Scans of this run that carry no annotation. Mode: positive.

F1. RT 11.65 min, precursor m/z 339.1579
mz 142.939 intens 83.2
mz 259.115 intens 1.8
mz 339.157 intens 100.0

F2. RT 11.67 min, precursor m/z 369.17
mz 142.939 intens 17.6
mz 169.062 intens 3.3
mz 324.326 intens 100.0
mz 369.169 intens 90.9

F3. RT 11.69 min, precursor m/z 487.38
mz 87.977 intens 1.7
mz 89.060 intens 1.1
mz 102.915 intens 0.9
mz 142.939 intens 12.1
mz 150.108 intens 1.2
mz 234.262 intens 1.1
mz 367.282 intens 7.5
mz 407.274 intens 1.9
mz 455.350 intens 44.0
mz 487.377 intens 100.0

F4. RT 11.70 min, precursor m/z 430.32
mz 90.977 intens 16.6
mz 158.964 intens 11.1
mz 226.952 intens 8.1
mz 311.294 intens 60.9
mz 430.323 intens 100.0

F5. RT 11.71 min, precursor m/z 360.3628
mz 91.054 intens 34.9
mz 119.086 intens 6.9
mz 240.269 intens 1.0
mz 268.300 intens 22.9
mz 360.363 intens 100.0

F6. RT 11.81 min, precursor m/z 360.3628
mz 91.054 intens 34.9
mz 119.086 intens 7.7
mz 240.270 intens 1.2
mz 268.300 intens 24.1
mz 360.363 intens 100.0

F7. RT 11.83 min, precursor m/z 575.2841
mz 142.939 intens 1.6
mz 371.163 intens 29.7
mz 439.150 intens 6.9
mz 455.334 intens 10.2
mz 495.329 intens 2.8
mz 575.285 intens 100.0

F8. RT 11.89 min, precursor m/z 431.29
mz 90.977 intens 100.0
mz 158.964 intens 79.1
mz 226.952 intens 68.9
mz 312.299 intens 6.0
mz 431.291 intens 20.7

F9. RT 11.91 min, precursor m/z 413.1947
mz 142.939 intens 14.7
mz 333.237 intens 3.1
mz 372.167 intens 10.7
mz 413.195 intens 100.0

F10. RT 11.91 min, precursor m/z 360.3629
mz 91.054 intens 33.6
mz 119.086 intens 8.7
mz 240.269 intens 1.5
mz 268.300 intens 22.3
mz 360.363 intens 100.0

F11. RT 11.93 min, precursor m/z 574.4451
mz 118.123 intens 1.7
mz 283.264 intens 12.4
mz 334.235 intens 12.7
mz 345.881 intens 2.3
mz 574.450 intens 100.0

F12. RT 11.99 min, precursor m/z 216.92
mz 80.948 intens 100.0
mz 90.977 intens 25.4

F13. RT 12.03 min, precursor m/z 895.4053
mz 285.243 intens 3.7
mz 301.090 intens 4.8
mz 371.168 intens 4.4
mz 419.314 intens 4.9
mz 469.279 intens 27.4
mz 509.273 intens 3.8
mz 541.300 intens 6.4
mz 737.482 intens 28.5
mz 767.493 intens 11.2
mz 895.406 intens 100.0

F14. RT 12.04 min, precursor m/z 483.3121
mz 109.026 intens 3.1
mz 159.009 intens 100.0
mz 347.293 intens 8.5
mz 397.275 intens 66.4
mz 451.319 intens 4.6
mz 483.310 intens 75.4

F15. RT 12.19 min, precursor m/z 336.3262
mz 81.070 intens 100.0
mz 83.086 intens 59.1
mz 90.977 intens 46.1
mz 95.086 intens 92.6
mz 97.101 intens 52.3
mz 109.101 intens 67.2
mz 121.102 intens 35.2
mz 123.117 intens 34.6
mz 301.289 intens 41.6
mz 319.300 intens 67.8

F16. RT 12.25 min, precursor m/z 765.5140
mz 81.070 intens 2.8
mz 100.923 intens 2.0
mz 220.146 intens 2.1
mz 388.397 intens 2.4
mz 450.410 intens 2.2
mz 497.308 intens 12.3
mz 509.273 intens 15.9
mz 675.698 intens 2.6
mz 765.514 intens 100.0

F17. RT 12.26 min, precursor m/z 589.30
mz 90.977 intens 0.6
mz 142.939 intens 0.9
mz 265.103 intens 0.6
mz 385.179 intens 13.5
mz 402.049 intens 0.5
mz 453.169 intens 1.9
mz 461.327 intens 0.5
mz 469.351 intens 9.9
mz 509.343 intens 2.9
mz 589.301 intens 100.0

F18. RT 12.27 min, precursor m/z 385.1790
mz 85.963 intens 2.3
mz 97.065 intens 13.9
mz 109.065 intens 10.1
mz 118.937 intens 3.0
mz 385.179 intens 100.0

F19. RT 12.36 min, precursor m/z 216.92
mz 80.948 intens 100.0
mz 90.977 intens 26.0
mz 107.967 intens 2.2

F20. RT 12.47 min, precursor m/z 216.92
mz 80.948 intens 100.0
mz 90.977 intens 26.4

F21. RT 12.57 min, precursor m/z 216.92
mz 80.948 intens 100.0
mz 90.977 intens 29.3

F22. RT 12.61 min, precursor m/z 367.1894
mz 142.939 intens 68.3
mz 149.845 intens 3.0
mz 222.794 intens 2.6
mz 367.189 intens 100.0

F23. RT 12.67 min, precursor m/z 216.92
mz 80.948 intens 100.0
mz 90.977 intens 27.3

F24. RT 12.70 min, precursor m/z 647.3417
mz 128.031 intens 1.1
mz 142.936 intens 0.6
mz 222.798 intens 0.8
mz 239.085 intens 0.7
mz 407.253 intens 2.6
mz 527.393 intens 10.5
mz 560.428 intens 3.5
mz 579.371 intens 3.0
mz 629.450 intens 1.2
mz 647.341 intens 100.0

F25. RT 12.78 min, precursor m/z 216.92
mz 80.948 intens 100.0
mz 90.977 intens 29.4

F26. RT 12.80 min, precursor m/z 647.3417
mz 128.032 intens 1.2
mz 236.229 intens 0.9
mz 261.031 intens 1.0
mz 407.253 intens 1.4
mz 527.391 intens 11.5
mz 560.429 intens 2.1
mz 564.523 intens 1.1
mz 579.367 intens 3.9
mz 639.001 intens 1.1
mz 647.341 intens 100.0

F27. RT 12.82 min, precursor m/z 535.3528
mz 467.350 intens 35.8
mz 499.376 intens 100.0
mz 535.350 intens 9.4

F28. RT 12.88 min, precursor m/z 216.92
mz 80.948 intens 100.0
mz 90.977 intens 28.2

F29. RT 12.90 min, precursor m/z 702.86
mz 90.977 intens 34.7
mz 158.964 intens 46.2
mz 226.952 intens 100.0
mz 294.939 intens 3.2
mz 362.927 intens 19.7
mz 430.915 intens 4.8
mz 635.395 intens 3.2

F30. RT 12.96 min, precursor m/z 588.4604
mz 80.948 intens 0.6
mz 113.901 intens 0.6
mz 138.824 intens 0.7
mz 158.964 intens 0.8
mz 214.075 intens 0.6
mz 216.922 intens 0.9
mz 348.252 intens 12.7
mz 480.518 intens 0.7
mz 520.259 intens 0.6
mz 588.462 intens 100.0

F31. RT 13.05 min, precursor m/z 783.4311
mz 198.965 intens 1.9
mz 270.986 intens 15.3
mz 273.182 intens 7.6
mz 288.998 intens 1.9
mz 329.028 intens 19.5
mz 555.222 intens 61.5
mz 557.416 intens 5.4
mz 783.431 intens 100.0

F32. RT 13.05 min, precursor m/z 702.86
mz 90.977 intens 33.5
mz 158.964 intens 49.6
mz 226.952 intens 100.0
mz 294.938 intens 6.5
mz 362.927 intens 22.1
mz 430.914 intens 4.8
mz 634.411 intens 3.3
mz 635.391 intens 7.3

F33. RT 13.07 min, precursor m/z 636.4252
mz 90.977 intens 29.5
mz 158.964 intens 26.7
mz 159.968 intens 3.0
mz 160.969 intens 3.3
mz 226.952 intens 30.9
mz 227.955 intens 7.8
mz 228.956 intens 7.0
mz 396.217 intens 8.3
mz 438.227 intens 7.2
mz 636.426 intens 100.0

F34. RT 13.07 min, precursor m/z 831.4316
mz 90.977 intens 13.9
mz 158.964 intens 11.9
mz 198.975 intens 24.3
mz 226.951 intens 17.0
mz 270.986 intens 4.0
mz 329.028 intens 7.7
mz 555.224 intens 14.4
mz 603.223 intens 14.4
mz 763.460 intens 13.1
mz 831.444 intens 100.0

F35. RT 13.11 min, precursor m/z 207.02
mz 84.960 intens 11.8
mz 115.964 intens 100.0
mz 116.972 intens 7.2
mz 133.975 intens 47.3
mz 156.991 intens 9.0
mz 165.991 intens 7.7
mz 171.971 intens 18.4
mz 183.972 intens 4.9
mz 184.002 intens 13.3
mz 192.977 intens 4.6

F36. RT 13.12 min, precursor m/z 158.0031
mz 78.997 intens 19.6
mz 97.008 intens 44.3
mz 106.992 intens 66.8
mz 125.003 intens 100.0
mz 130.008 intens 2.1
mz 148.019 intens 2.3
mz 158.003 intens 2.5

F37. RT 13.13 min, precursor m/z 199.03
mz 78.997 intens 7.3
mz 97.008 intens 20.0
mz 106.992 intens 61.0
mz 125.002 intens 100.0
mz 130.008 intens 2.4
mz 148.018 intens 2.9
mz 158.003 intens 52.1
mz 176.013 intens 21.6
mz 188.973 intens 2.5

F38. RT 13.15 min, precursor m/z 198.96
mz 78.997 intens 5.9
mz 97.007 intens 20.9
mz 106.992 intens 55.5
mz 125.002 intens 100.0
mz 130.008 intens 2.8
mz 148.018 intens 3.1
mz 158.003 intens 48.0
mz 176.013 intens 18.6
mz 188.973 intens 2.8

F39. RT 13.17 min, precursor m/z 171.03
mz 78.997 intens 13.2
mz 97.008 intens 82.4
mz 102.013 intens 3.9
mz 120.024 intens 50.0
mz 130.008 intens 60.1
mz 148.018 intens 100.0

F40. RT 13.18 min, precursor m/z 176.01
mz 78.997 intens 4.9
mz 97.008 intens 26.7
mz 106.992 intens 40.8
mz 125.003 intens 100.0
mz 130.008 intens 3.4
mz 138.034 intens 3.1
mz 148.019 intens 11.7
mz 158.003 intens 22.6
mz 166.029 intens 11.1
mz 176.013 intens 14.7

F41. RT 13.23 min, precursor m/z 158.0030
mz 78.997 intens 17.5
mz 97.008 intens 43.0
mz 106.992 intens 63.3
mz 125.002 intens 100.0
mz 158.003 intens 2.5

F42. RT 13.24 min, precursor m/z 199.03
mz 78.997 intens 5.8
mz 97.008 intens 19.9
mz 106.992 intens 53.7
mz 125.002 intens 100.0
mz 148.018 intens 2.8
mz 158.003 intens 49.0
mz 176.013 intens 23.8
mz 188.973 intens 2.8

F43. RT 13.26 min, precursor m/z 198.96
mz 78.997 intens 4.7
mz 97.008 intens 19.8
mz 106.992 intens 48.8
mz 125.002 intens 100.0
mz 130.008 intens 2.2
mz 148.018 intens 2.9
mz 158.003 intens 44.5
mz 176.013 intens 21.5
mz 188.973 intens 3.6

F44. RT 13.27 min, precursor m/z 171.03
mz 78.997 intens 12.7
mz 97.008 intens 80.2
mz 102.013 intens 3.9
mz 120.024 intens 48.6
mz 130.008 intens 59.8
mz 148.018 intens 100.0

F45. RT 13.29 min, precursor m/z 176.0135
mz 78.997 intens 5.5
mz 97.008 intens 27.1
mz 106.992 intens 40.8
mz 125.002 intens 100.0
mz 130.008 intens 3.0
mz 148.018 intens 8.4
mz 158.003 intens 23.1
mz 166.029 intens 6.4
mz 176.013 intens 14.7

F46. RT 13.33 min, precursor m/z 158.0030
mz 78.997 intens 17.1
mz 97.008 intens 45.7
mz 106.992 intens 63.6
mz 125.002 intens 100.0
mz 158.003 intens 2.4

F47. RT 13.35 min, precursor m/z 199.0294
mz 78.997 intens 4.3
mz 97.008 intens 19.4
mz 106.992 intens 46.7
mz 125.002 intens 100.0
mz 130.008 intens 2.0
mz 148.018 intens 3.0
mz 158.003 intens 46.5
mz 176.013 intens 24.4
mz 188.973 intens 3.7

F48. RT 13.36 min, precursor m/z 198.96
mz 78.997 intens 4.2
mz 97.008 intens 19.9
mz 106.992 intens 44.6
mz 125.002 intens 100.0
mz 130.008 intens 2.1
mz 148.018 intens 2.9
mz 158.003 intens 42.0
mz 176.013 intens 23.9
mz 188.973 intens 5.0

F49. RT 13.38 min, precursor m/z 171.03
mz 78.997 intens 12.1
mz 97.008 intens 80.1
mz 102.013 intens 3.6
mz 120.024 intens 48.1
mz 130.008 intens 60.2
mz 148.019 intens 100.0

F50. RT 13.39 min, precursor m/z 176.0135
mz 78.997 intens 5.2
mz 97.008 intens 26.3
mz 106.992 intens 41.5
mz 125.002 intens 100.0
mz 130.008 intens 2.7
mz 148.018 intens 6.6
mz 158.003 intens 23.3
mz 166.029 intens 4.5
mz 176.013 intens 14.5

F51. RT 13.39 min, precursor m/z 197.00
mz 158.983 intens 12.7
mz 166.971 intens 8.7
mz 168.967 intens 40.7
mz 168.988 intens 6.0
mz 170.983 intens 8.9
mz 173.982 intens 39.1
mz 176.993 intens 6.5
mz 179.107 intens 6.2
mz 186.977 intens 100.0
mz 194.966 intens 33.3

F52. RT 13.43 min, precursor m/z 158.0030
mz 78.997 intens 14.8
mz 97.008 intens 44.0
mz 106.992 intens 60.0
mz 125.002 intens 100.0
mz 158.003 intens 2.3

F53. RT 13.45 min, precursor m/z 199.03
mz 78.997 intens 4.0
mz 97.008 intens 19.2
mz 106.992 intens 42.8
mz 125.003 intens 100.0
mz 148.019 intens 2.6
mz 158.003 intens 44.0
mz 176.013 intens 27.6
mz 188.973 intens 5.9

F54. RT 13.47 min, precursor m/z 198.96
mz 78.997 intens 3.9
mz 97.008 intens 19.2
mz 106.992 intens 42.5
mz 125.003 intens 100.0
mz 148.019 intens 2.6
mz 158.003 intens 42.3
mz 176.013 intens 26.8
mz 188.973 intens 8.2
mz 196.962 intens 2.5

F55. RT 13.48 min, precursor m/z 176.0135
mz 78.997 intens 5.1
mz 97.008 intens 26.6
mz 106.992 intens 40.9
mz 125.002 intens 100.0
mz 130.008 intens 2.4
mz 148.018 intens 5.6
mz 158.003 intens 22.6
mz 166.029 intens 3.3
mz 176.013 intens 14.1

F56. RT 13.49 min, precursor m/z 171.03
mz 78.997 intens 10.7
mz 97.008 intens 76.9
mz 102.013 intens 3.4
mz 120.024 intens 46.0
mz 130.008 intens 57.6
mz 148.019 intens 100.0

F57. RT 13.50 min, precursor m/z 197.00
mz 158.983 intens 12.9
mz 166.971 intens 9.3
mz 168.967 intens 38.2
mz 168.988 intens 8.3
mz 170.983 intens 8.3
mz 173.982 intens 51.3
mz 179.107 intens 10.0
mz 182.987 intens 7.0
mz 186.978 intens 100.0
mz 194.966 intens 33.3

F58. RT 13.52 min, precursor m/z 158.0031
mz 78.997 intens 14.6
mz 97.008 intens 43.3
mz 106.992 intens 56.5
mz 125.002 intens 100.0
mz 158.003 intens 2.3

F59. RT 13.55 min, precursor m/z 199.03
mz 78.997 intens 4.2
mz 97.008 intens 18.7
mz 106.992 intens 40.8
mz 125.003 intens 100.0
mz 148.019 intens 2.3
mz 158.003 intens 43.6
mz 176.014 intens 28.1
mz 188.973 intens 9.1
mz 196.962 intens 2.9

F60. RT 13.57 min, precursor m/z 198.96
mz 78.997 intens 3.9
mz 97.008 intens 18.8
mz 106.992 intens 41.2
mz 125.003 intens 100.0
mz 148.019 intens 2.2
mz 158.003 intens 41.9
mz 176.014 intens 26.8
mz 188.973 intens 10.4
mz 196.962 intens 3.5

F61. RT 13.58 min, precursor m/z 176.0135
mz 78.997 intens 5.1
mz 97.008 intens 26.6
mz 106.992 intens 40.8
mz 125.003 intens 100.0
mz 130.008 intens 2.2
mz 148.019 intens 4.8
mz 158.003 intens 23.5
mz 166.029 intens 2.6
mz 176.013 intens 14.4

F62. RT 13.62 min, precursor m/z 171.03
mz 78.997 intens 9.2
mz 97.008 intens 74.1
mz 102.013 intens 3.0
mz 120.024 intens 43.5
mz 130.008 intens 55.0
mz 148.019 intens 100.0

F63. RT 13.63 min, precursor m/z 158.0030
mz 78.997 intens 13.5
mz 97.008 intens 41.8
mz 106.992 intens 57.3
mz 125.002 intens 100.0
mz 158.003 intens 2.3

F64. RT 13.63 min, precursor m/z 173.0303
mz 90.903 intens 2.2
mz 97.008 intens 2.7
mz 99.003 intens 11.7
mz 122.019 intens 66.6
mz 132.004 intens 21.3
mz 149.941 intens 6.4
mz 150.014 intens 100.0
mz 173.030 intens 2.0

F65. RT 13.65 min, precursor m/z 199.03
mz 78.997 intens 4.1
mz 97.008 intens 18.6
mz 106.992 intens 41.8
mz 125.003 intens 100.0
mz 148.019 intens 2.4
mz 158.003 intens 45.0
mz 176.014 intens 30.4
mz 188.973 intens 10.0
mz 196.962 intens 3.2

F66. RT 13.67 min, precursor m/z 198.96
mz 78.997 intens 3.8
mz 97.008 intens 19.2
mz 106.992 intens 40.1
mz 125.003 intens 100.0
mz 148.019 intens 2.2
mz 158.003 intens 43.4
mz 176.014 intens 28.9
mz 186.977 intens 2.2
mz 188.973 intens 11.3
mz 196.962 intens 3.4

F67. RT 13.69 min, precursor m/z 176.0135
mz 78.997 intens 4.6
mz 97.008 intens 25.8
mz 106.992 intens 40.8
mz 125.002 intens 100.0
mz 130.008 intens 2.2
mz 148.018 intens 4.4
mz 158.003 intens 23.1
mz 166.029 intens 2.0
mz 176.013 intens 14.0

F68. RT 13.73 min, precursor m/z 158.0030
mz 78.997 intens 13.2
mz 97.008 intens 42.3
mz 106.992 intens 55.7
mz 125.002 intens 100.0
mz 158.003 intens 2.3

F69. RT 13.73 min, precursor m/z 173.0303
mz 90.903 intens 2.5
mz 97.008 intens 2.7
mz 99.003 intens 11.6
mz 122.019 intens 64.9
mz 132.004 intens 20.8
mz 149.941 intens 6.4
mz 150.014 intens 100.0
mz 173.030 intens 2.0

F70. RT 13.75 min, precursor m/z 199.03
mz 78.997 intens 3.6
mz 97.008 intens 17.9
mz 106.992 intens 39.7
mz 125.003 intens 100.0
mz 148.019 intens 2.3
mz 158.003 intens 45.0
mz 176.014 intens 30.2
mz 186.978 intens 2.1
mz 188.973 intens 10.8
mz 196.962 intens 3.8

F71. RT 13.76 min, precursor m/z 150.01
mz 80.993 intens 2.2
mz 97.008 intens 7.4
mz 99.003 intens 30.2
mz 104.009 intens 3.0
mz 122.019 intens 100.0
mz 132.004 intens 21.5

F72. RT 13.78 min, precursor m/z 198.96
mz 78.997 intens 3.7
mz 97.008 intens 18.5
mz 106.992 intens 39.9
mz 125.003 intens 100.0
mz 158.003 intens 42.1
mz 175.987 intens 2.3
mz 176.014 intens 28.7
mz 186.978 intens 2.3
mz 188.973 intens 13.7
mz 196.962 intens 4.3

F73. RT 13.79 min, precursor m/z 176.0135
mz 78.997 intens 4.8
mz 97.008 intens 25.7
mz 106.992 intens 40.4
mz 125.003 intens 100.0
mz 130.008 intens 2.1
mz 148.019 intens 4.3
mz 158.003 intens 23.0
mz 176.013 intens 14.5

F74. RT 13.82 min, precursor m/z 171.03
mz 78.997 intens 9.1
mz 89.071 intens 2.2
mz 97.008 intens 75.5
mz 102.013 intens 2.9
mz 120.024 intens 43.9
mz 130.008 intens 57.1
mz 148.019 intens 100.0

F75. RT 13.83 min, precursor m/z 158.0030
mz 78.997 intens 13.7
mz 97.008 intens 43.7
mz 106.992 intens 54.9
mz 125.002 intens 100.0
mz 158.003 intens 2.2

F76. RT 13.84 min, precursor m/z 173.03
mz 90.903 intens 2.8
mz 97.008 intens 2.7
mz 99.003 intens 11.3
mz 122.019 intens 63.6
mz 132.004 intens 20.3
mz 149.941 intens 7.2
mz 150.014 intens 100.0

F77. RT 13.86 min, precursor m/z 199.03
mz 78.997 intens 3.3
mz 97.008 intens 18.7
mz 106.992 intens 39.5
mz 125.003 intens 100.0
mz 158.003 intens 41.9
mz 175.986 intens 2.8
mz 176.014 intens 28.3
mz 186.978 intens 2.6
mz 188.973 intens 13.7
mz 196.962 intens 3.9

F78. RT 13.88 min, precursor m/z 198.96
mz 78.997 intens 3.4
mz 97.008 intens 18.8
mz 106.992 intens 38.4
mz 125.003 intens 100.0
mz 158.003 intens 41.6
mz 175.985 intens 3.6
mz 176.014 intens 28.7
mz 186.978 intens 3.4
mz 188.973 intens 17.8
mz 196.962 intens 5.7

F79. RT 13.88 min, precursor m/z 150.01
mz 80.993 intens 2.2
mz 97.008 intens 7.5
mz 99.003 intens 31.6
mz 104.009 intens 2.9
mz 122.019 intens 100.0
mz 132.004 intens 21.7

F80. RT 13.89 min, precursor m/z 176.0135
mz 78.997 intens 5.1
mz 97.008 intens 26.6
mz 106.992 intens 41.1
mz 125.002 intens 100.0
mz 130.008 intens 2.1
mz 148.019 intens 4.0
mz 158.003 intens 23.5
mz 176.013 intens 14.3

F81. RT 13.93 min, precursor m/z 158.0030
mz 78.997 intens 13.6
mz 97.008 intens 44.1
mz 106.992 intens 54.6
mz 125.002 intens 100.0
mz 158.003 intens 2.3

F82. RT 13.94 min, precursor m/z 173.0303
mz 90.903 intens 2.9
mz 97.008 intens 2.7
mz 99.003 intens 10.9
mz 122.019 intens 63.9
mz 132.004 intens 19.3
mz 149.941 intens 8.0
mz 150.014 intens 100.0

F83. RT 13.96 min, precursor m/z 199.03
mz 78.997 intens 3.3
mz 97.008 intens 18.8
mz 106.992 intens 38.6
mz 125.003 intens 100.0
mz 158.003 intens 43.8
mz 175.985 intens 4.2
mz 176.014 intens 29.9
mz 186.978 intens 3.4
mz 188.973 intens 17.9
mz 196.962 intens 5.6

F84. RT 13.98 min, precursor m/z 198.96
mz 78.997 intens 3.2
mz 97.008 intens 18.8
mz 106.992 intens 39.8
mz 125.003 intens 100.0
mz 158.003 intens 41.8
mz 175.986 intens 4.4
mz 176.014 intens 27.9
mz 186.978 intens 4.3
mz 188.973 intens 20.2
mz 196.962 intens 6.6

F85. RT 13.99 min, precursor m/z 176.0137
mz 78.997 intens 5.1
mz 97.008 intens 25.7
mz 106.992 intens 40.1
mz 125.003 intens 100.0
mz 130.008 intens 2.0
mz 148.019 intens 4.0
mz 158.003 intens 24.1
mz 176.014 intens 14.7

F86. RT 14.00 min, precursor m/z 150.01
mz 80.993 intens 2.2
mz 97.008 intens 7.7
mz 99.003 intens 30.7
mz 104.009 intens 2.7
mz 122.019 intens 100.0
mz 132.004 intens 22.3

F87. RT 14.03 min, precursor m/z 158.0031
mz 78.997 intens 11.5
mz 97.008 intens 43.0
mz 106.992 intens 52.6
mz 125.002 intens 100.0
mz 158.003 intens 2.2

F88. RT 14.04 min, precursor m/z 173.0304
mz 90.903 intens 3.2
mz 97.008 intens 2.6
mz 99.003 intens 10.5
mz 122.019 intens 63.2
mz 131.930 intens 2.2
mz 132.004 intens 19.1
mz 149.941 intens 8.4
mz 150.014 intens 100.0

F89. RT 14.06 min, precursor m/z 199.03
mz 78.997 intens 3.0
mz 97.008 intens 19.0
mz 106.992 intens 38.6
mz 125.003 intens 100.0
mz 158.003 intens 43.5
mz 175.985 intens 5.0
mz 176.014 intens 29.3
mz 186.978 intens 3.8
mz 188.973 intens 19.3
mz 196.962 intens 5.6

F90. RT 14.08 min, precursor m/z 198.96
mz 78.997 intens 3.6
mz 97.008 intens 19.4
mz 106.992 intens 41.1
mz 125.003 intens 100.0
mz 158.003 intens 41.1
mz 175.985 intens 4.6
mz 176.014 intens 28.0
mz 186.978 intens 3.8
mz 188.973 intens 22.9
mz 196.962 intens 6.8

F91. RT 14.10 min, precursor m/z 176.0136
mz 78.997 intens 4.9
mz 97.008 intens 25.0
mz 106.992 intens 40.5
mz 125.003 intens 100.0
mz 130.008 intens 2.2
mz 148.019 intens 3.9
mz 158.003 intens 23.1
mz 176.014 intens 14.4

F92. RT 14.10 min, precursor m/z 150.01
mz 80.993 intens 2.0
mz 97.008 intens 7.5
mz 99.003 intens 30.9
mz 104.009 intens 2.8
mz 122.019 intens 100.0
mz 132.004 intens 21.4

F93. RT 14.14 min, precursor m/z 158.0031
mz 78.997 intens 13.3
mz 97.008 intens 45.0
mz 106.992 intens 55.4
mz 125.003 intens 100.0
mz 158.003 intens 2.1

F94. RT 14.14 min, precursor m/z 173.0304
mz 90.903 intens 3.0
mz 97.008 intens 2.8
mz 99.003 intens 10.9
mz 122.019 intens 65.0
mz 132.004 intens 19.4
mz 149.941 intens 8.0
mz 150.014 intens 100.0

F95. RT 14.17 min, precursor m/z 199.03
mz 78.997 intens 3.1
mz 97.008 intens 18.4
mz 106.992 intens 39.5
mz 125.003 intens 100.0
mz 158.003 intens 43.8
mz 175.985 intens 4.3
mz 176.014 intens 30.3
mz 186.978 intens 3.1
mz 188.973 intens 17.0
mz 196.962 intens 5.5

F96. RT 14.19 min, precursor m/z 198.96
mz 78.997 intens 3.5
mz 97.008 intens 19.1
mz 106.992 intens 40.2
mz 125.003 intens 100.0
mz 158.003 intens 41.7
mz 175.985 intens 4.8
mz 176.014 intens 28.0
mz 186.978 intens 3.7
mz 188.973 intens 18.2
mz 196.962 intens 6.1

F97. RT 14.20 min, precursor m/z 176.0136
mz 78.997 intens 5.3
mz 97.008 intens 25.8
mz 106.992 intens 39.8
mz 125.003 intens 100.0
mz 148.019 intens 4.0
mz 158.003 intens 24.0
mz 176.014 intens 14.8

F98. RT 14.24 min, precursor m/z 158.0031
mz 78.997 intens 12.0
mz 97.008 intens 43.8
mz 106.992 intens 52.7
mz 125.003 intens 100.0
mz 158.003 intens 2.2

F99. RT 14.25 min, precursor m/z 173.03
mz 90.903 intens 2.9
mz 97.008 intens 2.8
mz 99.003 intens 11.0
mz 122.019 intens 63.7
mz 131.930 intens 2.1
mz 132.004 intens 19.9
mz 149.941 intens 7.8
mz 150.014 intens 100.0

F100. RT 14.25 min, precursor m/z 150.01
mz 80.993 intens 2.3
mz 97.008 intens 7.5
mz 99.003 intens 31.1
mz 104.009 intens 2.8
mz 122.019 intens 100.0
mz 132.004 intens 21.7

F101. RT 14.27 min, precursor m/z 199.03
mz 78.997 intens 4.0
mz 97.008 intens 18.6
mz 106.992 intens 39.8
mz 125.003 intens 100.0
mz 158.003 intens 43.1
mz 174.985 intens 2.7
mz 175.986 intens 3.9
mz 176.014 intens 29.1
mz 188.973 intens 13.0
mz 196.962 intens 3.8

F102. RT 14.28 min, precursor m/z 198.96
mz 78.997 intens 3.3
mz 97.008 intens 19.5
mz 106.992 intens 39.8
mz 125.003 intens 100.0
mz 158.003 intens 42.6
mz 175.985 intens 4.8
mz 176.014 intens 29.9
mz 186.978 intens 3.3
mz 188.973 intens 17.8
mz 196.962 intens 5.5

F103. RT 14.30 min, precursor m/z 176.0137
mz 78.997 intens 5.1
mz 97.008 intens 27.0
mz 106.992 intens 41.1
mz 125.003 intens 100.0
mz 130.008 intens 2.0
mz 148.019 intens 3.7
mz 158.003 intens 24.2
mz 176.014 intens 15.5

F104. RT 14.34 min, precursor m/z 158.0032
mz 78.997 intens 12.3
mz 97.008 intens 44.1
mz 106.992 intens 52.8
mz 125.003 intens 100.0
mz 158.003 intens 2.3

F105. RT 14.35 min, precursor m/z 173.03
mz 90.903 intens 2.8
mz 97.008 intens 2.9
mz 99.003 intens 11.0
mz 122.019 intens 64.5
mz 132.004 intens 19.9
mz 149.941 intens 6.9
mz 150.014 intens 100.0

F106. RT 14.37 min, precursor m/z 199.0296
mz 78.997 intens 3.3
mz 97.008 intens 19.3
mz 106.992 intens 41.5
mz 125.003 intens 100.0
mz 158.003 intens 43.2
mz 175.986 intens 3.5
mz 176.014 intens 29.0
mz 186.978 intens 2.2
mz 188.973 intens 10.7
mz 196.962 intens 3.2

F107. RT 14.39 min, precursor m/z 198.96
mz 78.997 intens 3.2
mz 97.008 intens 19.5
mz 106.992 intens 39.4
mz 125.003 intens 100.0
mz 158.003 intens 42.0
mz 175.986 intens 3.5
mz 176.014 intens 28.2
mz 186.978 intens 2.2
mz 188.973 intens 12.3
mz 196.962 intens 3.4

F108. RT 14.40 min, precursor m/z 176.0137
mz 78.997 intens 4.9
mz 97.008 intens 26.0
mz 106.992 intens 40.3
mz 125.003 intens 100.0
mz 130.008 intens 2.0
mz 148.019 intens 4.0
mz 158.003 intens 23.0
mz 176.014 intens 15.0

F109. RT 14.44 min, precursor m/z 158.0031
mz 78.997 intens 13.2
mz 97.008 intens 44.6
mz 106.992 intens 53.7
mz 125.003 intens 100.0
mz 158.003 intens 2.2

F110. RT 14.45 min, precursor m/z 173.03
mz 90.903 intens 2.2
mz 97.008 intens 2.6
mz 99.003 intens 10.7
mz 122.019 intens 62.7
mz 132.004 intens 19.7
mz 149.941 intens 5.9
mz 150.014 intens 100.0

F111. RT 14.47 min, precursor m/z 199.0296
mz 78.997 intens 3.4
mz 97.008 intens 18.4
mz 106.992 intens 40.6
mz 125.003 intens 100.0
mz 158.003 intens 43.9
mz 175.986 intens 2.8
mz 176.014 intens 29.9
mz 188.973 intens 8.3
mz 196.962 intens 2.7

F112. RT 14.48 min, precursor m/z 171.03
mz 78.997 intens 8.8
mz 89.071 intens 3.4
mz 97.008 intens 76.2
mz 102.013 intens 2.8
mz 120.024 intens 42.6
mz 130.008 intens 55.6
mz 148.019 intens 100.0

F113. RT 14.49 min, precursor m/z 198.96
mz 78.997 intens 3.2
mz 97.008 intens 19.3
mz 106.992 intens 39.8
mz 125.003 intens 100.0
mz 148.019 intens 2.1
mz 158.003 intens 41.8
mz 175.986 intens 3.1
mz 176.014 intens 27.8
mz 188.973 intens 9.4
mz 196.962 intens 2.8

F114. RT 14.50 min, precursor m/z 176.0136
mz 78.997 intens 5.2
mz 97.008 intens 26.1
mz 106.992 intens 40.4
mz 125.003 intens 100.0
mz 130.008 intens 2.2
mz 148.019 intens 4.0
mz 158.003 intens 23.7
mz 176.014 intens 14.9

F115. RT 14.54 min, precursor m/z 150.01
mz 97.008 intens 7.6
mz 99.003 intens 31.1
mz 104.009 intens 2.7
mz 122.019 intens 100.0
mz 132.004 intens 20.9

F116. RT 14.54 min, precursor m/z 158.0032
mz 78.997 intens 11.6
mz 97.008 intens 43.3
mz 106.992 intens 52.2
mz 125.003 intens 100.0
mz 158.003 intens 2.1

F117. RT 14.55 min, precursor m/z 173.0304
mz 90.903 intens 2.4
mz 97.008 intens 2.5
mz 99.003 intens 11.1
mz 122.019 intens 64.4
mz 132.004 intens 20.2
mz 149.941 intens 6.4
mz 150.014 intens 100.0

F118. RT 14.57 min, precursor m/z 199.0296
mz 78.997 intens 3.5
mz 97.008 intens 18.5
mz 106.992 intens 40.1
mz 125.003 intens 100.0
mz 148.019 intens 2.1
mz 158.003 intens 46.0
mz 175.987 intens 2.6
mz 176.014 intens 29.8
mz 188.973 intens 7.1
mz 196.962 intens 2.1

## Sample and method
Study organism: Pseudonitzschia
Mass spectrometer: Q-Exactive
Setting: coastal seawater site
Extract: unfiltered
Material: coastal seawater dissolved organic matter
Project: Pseudonitzschia Metabolomes
Keywords: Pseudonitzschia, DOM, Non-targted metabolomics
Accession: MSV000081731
